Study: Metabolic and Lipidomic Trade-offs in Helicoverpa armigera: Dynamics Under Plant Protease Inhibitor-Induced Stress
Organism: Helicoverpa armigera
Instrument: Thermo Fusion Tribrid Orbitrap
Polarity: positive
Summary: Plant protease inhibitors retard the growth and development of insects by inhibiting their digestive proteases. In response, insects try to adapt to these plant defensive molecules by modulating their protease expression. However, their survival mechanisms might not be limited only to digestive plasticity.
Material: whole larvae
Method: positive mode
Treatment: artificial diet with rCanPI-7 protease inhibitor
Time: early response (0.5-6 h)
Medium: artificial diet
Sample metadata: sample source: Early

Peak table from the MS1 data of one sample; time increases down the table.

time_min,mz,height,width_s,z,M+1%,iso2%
13.12,1061.628,1.7e5,16,1,75,-
13.12,552.571,1.5e5,7,-,-,-
13.12,601.517,1.4e5,21,-,-,-
13.12,570.545,1.2e5,7,-,-,-
13.12,712.645,1.1e5,9,-,-,-
13.12,952.708,1.1e5,26,-,-,-
13.12,1036.616,9.2e4,8,-,-,-
13.12,898.719,9.0e4,11,-,-,-
13.12,694.598,8.6e4,9,-,-,-
13.12,744.650,7.2e4,9,-,-,-
13.15,799.640,8.5e5,40,-,-,-
13.15,825.645,3.6e5,21,1,43,-
13.15,628.374,3.5e5,17,-,-,-
13.15,923.731,1.6e5,14,1,68,-
13.15,820.619,8.8e4,9,-,-,-
13.15,837.656,8.2e4,9,-,-,-
13.15,353.232,6.9e4,13,-,-,-
13.18,925.746,1.7e5,8,-,-,-
13.18,608.560,9.3e4,20,-,-,-
13.21,661.537,6.1e5,16,-,-,-
13.21,889.689,5.5e5,16,1,68,-
13.21,654.602,4.1e5,12,1,66,-
13.21,883.700,2.3e5,32,1,65,-
13.21,604.602,2.2e5,12,1,45,-
13.21,931.678,2.0e5,10,1,69,-
13.21,489.314,1.7e5,83,-,-,-
13.24,828.647,1.2e6,29,1,49,12
13.24,672.592,1.2e6,12,1,57,-
13.24,776.616,1.1e6,18,1,52,10
13.24,338.341,7.1e5,58,1,28,-
13.24,824.614,5.0e5,12,1,27,-
13.24,878.745,4.7e5,38,-,-,-
13.24,887.730,4.5e5,10,-,-,-
13.24,744.592,3.8e5,12,-,-,-
13.24,703.562,3.6e5,8,1,34,-
13.24,644.595,3.1e5,16,1,62,-
13.24,953.720,2.9e5,16,1,65,-
13.24,918.776,2.9e5,17,1,54,-
13.24,863.673,2.9e5,16,1,74,-
13.24,406.329,2.7e5,21,-,-,-
13.24,897.715,2.5e5,19,-,-,-
13.24,784.639,2.1e5,19,-,-,-
13.24,687.553,2.1e5,12,-,-,-
13.24,629.378,2.0e5,16,-,-,-
13.24,650.644,2.0e5,12,-,-,-
13.24,685.435,1.8e5,10,-,-,-
13.24,866.664,1.5e5,18,-,-,-
13.24,688.556,1.5e5,14,-,-,-
13.24,633.581,9.7e4,21,-,-,-
13.28,858.718,9.3e5,23,1,69,-
13.28,882.776,7.0e5,14,1,65,-
13.28,885.715,6.3e5,14,1,61,-
13.28,786.636,5.6e5,21,1,62,-
13.28,959.802,4.6e5,30,1,55,-
13.28,846.718,4.2e5,12,1,57,-
13.28,738.660,3.5e5,10,1,58,-
13.28,795.635,3.1e5,14,1,63,-
13.28,681.419,2.5e5,6,-,-,-
13.28,659.558,2.4e5,10,-,-,-
13.28,707.491,2.2e5,12,-,-,-
13.28,773.356,2.1e5,12,-,-,-
13.28,963.762,1.6e5,19,-,-,-
13.28,438.379,1.6e5,16,-,-,-
13.28,312.165,1.5e5,61,-,-,-
13.28,430.913,1.4e5,52,-,-,-
13.28,820.702,1.4e5,19,-,-,-
13.28,365.105,1.2e5,41,-,-,-
13.28,284.331,1.2e5,34,-,-,-
13.28,768.671,1.0e5,17,-,-,-
13.31,880.762,1.2e6,14,1,62,-
13.31,879.745,9.3e5,16,-,-,-
13.31,999.810,4.9e5,9,1,69,-
13.31,961.821,4.6e5,21,1,40,-
13.31,708.614,4.6e5,16,1,65,-
13.31,666.639,4.1e5,14,1,42,-
13.31,668.654,3.7e5,12,-,-,-
13.31,983.786,3.4e5,6,-,-,-
13.31,680.618,2.8e5,10,-,-,-
13.31,927.704,2.8e5,19,1,66,-
13.31,895.727,2.6e5,10,-,-,-
13.31,958.808,2.5e5,25,-,-,-
13.31,384.347,2.5e5,51,-,-,-
13.31,982.783,2.4e5,11,-,-,-
13.31,835.599,2.2e5,11,-,-,-
13.31,646.612,2.1e5,6,-,-,-
13.31,807.635,2.1e5,12,1,60,-
13.31,942.794,2.0e5,14,-,-,-
13.31,1008.798,1.8e5,13,1,75,-
13.31,724.624,1.7e5,10,-,-,-
13.35,853.727,5.8e5,12,1,55,-
13.35,808.702,4.7e5,12,1,49,-
13.35,898.749,4.0e5,13,1,54,-
13.35,1025.825,2.4e5,13,1,65,-
13.35,636.629,1.3e5,9,-,-,-
13.38,832.240,7.6e5,11,1,68,58
13.38,819.626,6.1e5,11,-,-,-
13.38,877.689,3.1e5,17,1,62,-
13.38,1032.672,2.3e5,13,1,71,-
13.38,772.274,1.6e5,11,1,71,-
13.38,706.583,1.2e5,13,-,-,-
